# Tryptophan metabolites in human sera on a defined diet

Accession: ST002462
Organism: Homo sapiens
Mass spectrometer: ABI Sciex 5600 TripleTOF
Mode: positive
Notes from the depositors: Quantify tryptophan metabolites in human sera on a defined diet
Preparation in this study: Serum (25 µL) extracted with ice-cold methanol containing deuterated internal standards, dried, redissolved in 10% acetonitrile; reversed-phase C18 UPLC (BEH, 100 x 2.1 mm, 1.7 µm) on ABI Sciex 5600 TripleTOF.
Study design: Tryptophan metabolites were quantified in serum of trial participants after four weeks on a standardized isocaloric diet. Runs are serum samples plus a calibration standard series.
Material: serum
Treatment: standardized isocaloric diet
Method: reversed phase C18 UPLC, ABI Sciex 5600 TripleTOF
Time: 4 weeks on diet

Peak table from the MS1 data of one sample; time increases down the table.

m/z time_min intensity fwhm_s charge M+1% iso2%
130.061 13.88 1.7e2 18 - - -
362.290 13.88 1.7e2 18 - - -
183.156 13.88 1.6e2 41 - - -
343.330 13.88 1.5e2 14 - - -
167.123 13.88 1.0e2 14 - - -
151.126 13.88 1.0e2 18 - - -
153.142 13.88 8.2e1 14 - - -
459.410 13.92 6.7e2 9 - - -
381.271 13.92 5.5e2 14 - - -
456.669 13.92 4.1e2 7 - - -
261.177 13.92 3.7e2 67 - - -
469.386 13.92 3.0e2 14 - - -
371.206 13.92 2.5e2 28 - - -
393.268 13.92 2.4e2 16 - - -
343.170 13.92 2.1e2 14 - - -
189.168 13.92 1.8e2 18 - - -
145.136 13.92 1.8e2 30 - - -
333.242 13.92 1.6e2 9 - - -
457.003 13.92 1.6e2 14 - - -
383.299 13.92 1.3e2 16 - - -
282.310 13.95 7.4e2 14 - - -
52.021 13.95 4.6e2 90 - - -
184.091 13.95 4.4e2 9 - - -
498.916 13.95 4.0e2 11 - - -
313.311 13.95 3.5e2 7 - - -
163.127 13.95 1.5e2 23 - - -
262.250 13.95 1.5e2 12 - - -
341.135 13.95 1.0e2 16 - - -
139.124 13.95 8.0e1 18 - - -
479.882 13.99 6.4e2 12 - - -
341.353 13.99 4.3e2 16 - - -
476.901 13.99 3.7e2 12 2 85 -
393.343 13.99 3.6e2 12 - - -
335.258 13.99 3.3e2 28 - - -
453.356 13.99 3.0e2 9 - - -
485.440 13.99 3.0e2 18 - - -
306.313 13.99 2.6e2 14 - - -
307.298 13.99 2.3e2 16 - - -
315.210 13.99 1.4e2 25 - - -
353.309 13.99 1.2e2 16 - - -
171.117 13.99 1.2e2 14 - - -
495.383 13.99 1.1e2 14 - - -
220.204 13.99 1.1e2 18 - - -
433.377 14.03 6.4e2 9 - - -
446.370 14.03 6.1e2 21 2 37 -
411.819 14.03 4.6e2 18 - - -
334.290 14.03 3.9e2 7 - - -
441.992 14.03 2.9e2 12 - - -
463.399 14.03 2.3e2 16 - - -
412.821 14.03 2.1e2 14 - - -
411.385 14.03 1.9e2 30 - - -
421.339 14.03 1.7e2 30 - - -
126.972 14.03 1.3e2 64 - - -
84.003 14.03 1.1e2 55 - - -
435.347 14.07 7.3e2 7 2 45 -
343.288 14.07 7.1e2 21 - - -
443.863 14.07 6.4e2 7 2 54 -
253.244 14.07 2.8e2 14 - - -
339.327 14.07 1.7e2 9 - - -
433.420 14.07 1.4e2 41 - - -
347.264 14.07 1.4e2 21 - - -
405.318 14.07 1.3e2 18 - - -
262.175 14.07 1.1e2 23 - - -
353.271 14.11 7.4e2 14 1 26 -
476.334 14.11 6.5e2 11 - - -
424.353 14.11 3.6e2 9 - - -
247.217 14.11 2.2e2 14 - - -
104.115 14.11 1.9e2 30 - - -
233.252 14.11 9.3e1 41 - - -
277.209 14.18 2.9e2 18 - - -
459.303 14.18 1.9e2 18 - - -
487.389 14.22 5.2e2 23 - - -
269.238 14.22 2.8e2 9 - - -
482.380 14.22 2.8e2 9 - - -
483.376 14.22 2.6e2 25 - - -
283.310 14.22 1.9e2 25 - - -
293.235 14.22 1.6e2 18 - - -
367.344 14.22 1.3e2 21 - - -
313.271 14.26 7.0e2 18 - - -
461.344 14.26 7.0e2 11 - - -
414.319 14.26 6.9e2 14 - - -
282.283 14.26 4.3e2 9 - - -
391.403 14.26 3.5e2 16 - - -
399.314 14.26 3.5e2 14 - - -
447.344 14.26 3.2e2 16 - - -
490.696 14.26 2.5e2 21 - - -
396.377 14.26 2.4e2 18 - - -
461.677 14.26 2.4e2 9 - - -
217.127 14.26 2.2e2 28 - - -
413.835 14.26 2.2e2 12 - - -
459.689 14.26 1.8e2 9 - - -
391.819 14.26 1.5e2 9 - - -
118.096 14.26 1.1e2 85 - - -
310.271 14.26 7.9e1 16 - - -
53.847 14.26 6.5e1 18 - - -
51.013 14.26 5.9e1 18 - - -
350.271 14.30 6.8e2 11 - - -
214.203 14.30 5.4e2 11 - - -
451.440 14.30 5.1e2 16 - - -
411.819 14.30 5.0e2 14 - - -
488.384 14.30 4.8e2 18 - - -
194.136 14.30 3.0e2 14 - - -
236.191 14.30 2.9e2 14 - - -
422.345 14.30 2.5e2 16 - - -
372.404 14.30 2.0e2 62 - - -
193.141 14.30 1.9e2 21 - - -
403.821 14.30 1.8e2 14 - - -
404.328 14.30 1.7e2 9 - - -
197.172 14.30 1.6e2 30 - - -
471.398 14.30 1.5e2 37 - - -
423.817 14.30 1.5e2 9 - - -
123.127 14.30 9.2e1 18 - - -
380.292 14.34 3.8e2 14 - - -
304.261 14.34 3.5e2 18 - - -
182.172 14.34 3.5e2 11 - - -
200.185 14.34 3.2e2 12 - - -
455.390 14.34 2.7e2 28 - - -
212.186 14.34 2.4e2 12 - - -
165.143 14.34 2.0e2 14 - - -
492.426 14.34 1.3e2 11 - - -
369.295 14.34 1.3e2 11 - - -
153.105 14.34 1.0e2 28 - - -
81.076 14.34 7.5e1 18 - - -
115.121 14.34 7.3e1 25 - - -
315.250 14.38 6.9e2 11 - - -
462.352 14.38 2.8e2 11 - - -
483.909 14.38 2.5e2 23 - - -
338.268 14.38 2.4e2 30 - - -
220.201 14.38 2.3e2 14 - - -
227.224 14.38 9.8e1 18 - - -
337.265 14.38 9.1e1 21 - - -
289.673 14.41 7.5e2 9 - - -
371.231 14.45 5.5e2 11 1 30 -
353.219 14.45 4.5e2 11 - - -
453.881 14.45 1.5e2 9 - - -
291.261 14.45 1.5e2 23 - - -
472.886 14.49 7.2e2 14 2 64 -
443.316 14.49 7.1e2 11 - - -
223.192 14.49 5.4e2 18 - - -
464.875 14.49 4.5e2 16 - - -
495.371 14.49 2.8e2 7 - - -
415.202 14.49 2.1e2 16 - - -
235.230 14.49 2.0e2 16 - - -
493.717 14.49 1.9e2 12 3 87 -
461.893 14.49 1.6e2 21 2 81 -
496.039 14.49 1.6e2 11 - - -
205.180 14.49 1.5e2 30 - - -
287.270 14.49 1.2e2 16 - - -
309.236 14.49 1.2e2 14 - - -
451.433 14.49 9.7e1 23 - - -
291.300 14.53 7.5e2 16 - - -
245.252 14.53 7.1e2 23 1 17 -
279.190 14.53 6.5e2 11 - - -
450.870 14.53 3.3e2 14 - - -
156.153 14.53 3.3e2 18 - - -
367.288 14.53 3.1e2 12 - - -
194.136 14.53 3.0e2 11 - - -
431.363 14.53 2.7e2 16 - - -
336.267 14.53 2.6e2 25 - - -
305.280 14.53 2.6e2 16 - - -
343.371 14.53 2.4e2 16 - - -
282.282 14.53 2.3e2 28 - - -
273.287 14.53 1.7e2 39 - - -
367.340 14.53 1.5e2 46 - - -
179.196 14.53 1.2e2 16 - - -
317.284 14.53 1.0e2 11 - - -
165.180 14.53 7.6e1 25 - - -
283.273 14.57 6.1e2 12 - - -
297.277 14.57 5.7e2 9 - - -
442.357 14.57 4.2e2 28 2 45 -
342.318 14.57 2.7e2 23 2 49 -
207.195 14.57 2.4e2 9 - - -
189.182 14.57 1.7e2 34 - - -
432.335 14.57 1.6e2 21 - - -
439.879 14.57 1.6e2 16 - - -
130.062 14.57 1.3e2 67 - - -
315.204 14.57 1.1e2 23 - - -
165.108 14.57 6.7e1 18 - - -
354.235 14.61 3.2e2 14 - - -
255.261 14.61 3.2e2 9 - - -
453.853 14.61 2.8e2 16 2 80 -
371.143 14.61 2.6e2 16 - - -
319.260 14.61 2.3e2 39 - - -
393.267 14.61 1.8e2 18 - - -
219.233 14.61 1.5e2 28 - - -
90.514 14.61 9.4e1 14 - - -
257.201 14.61 9.4e1 25 - - -
389.314 14.64 7.5e2 23 - - -
237.210 14.64 6.9e2 16 - - -
55.045 14.64 4.2e2 28 - - -
441.350 14.64 3.6e2 39 - - -
239.262 14.64 3.3e2 16 - - -
460.382 14.64 3.2e2 18 - - -
278.241 14.64 2.7e2 16 - - -
461.382 14.64 2.2e2 32 - - -
249.210 14.64 2.1e2 39 - - -
173.151 14.64 1.7e2 30 - - -
175.164 14.64 1.3e2 34 - - -
92.044 14.64 8.4e1 23 - - -
226.204 14.68 7.1e2 7 - - -
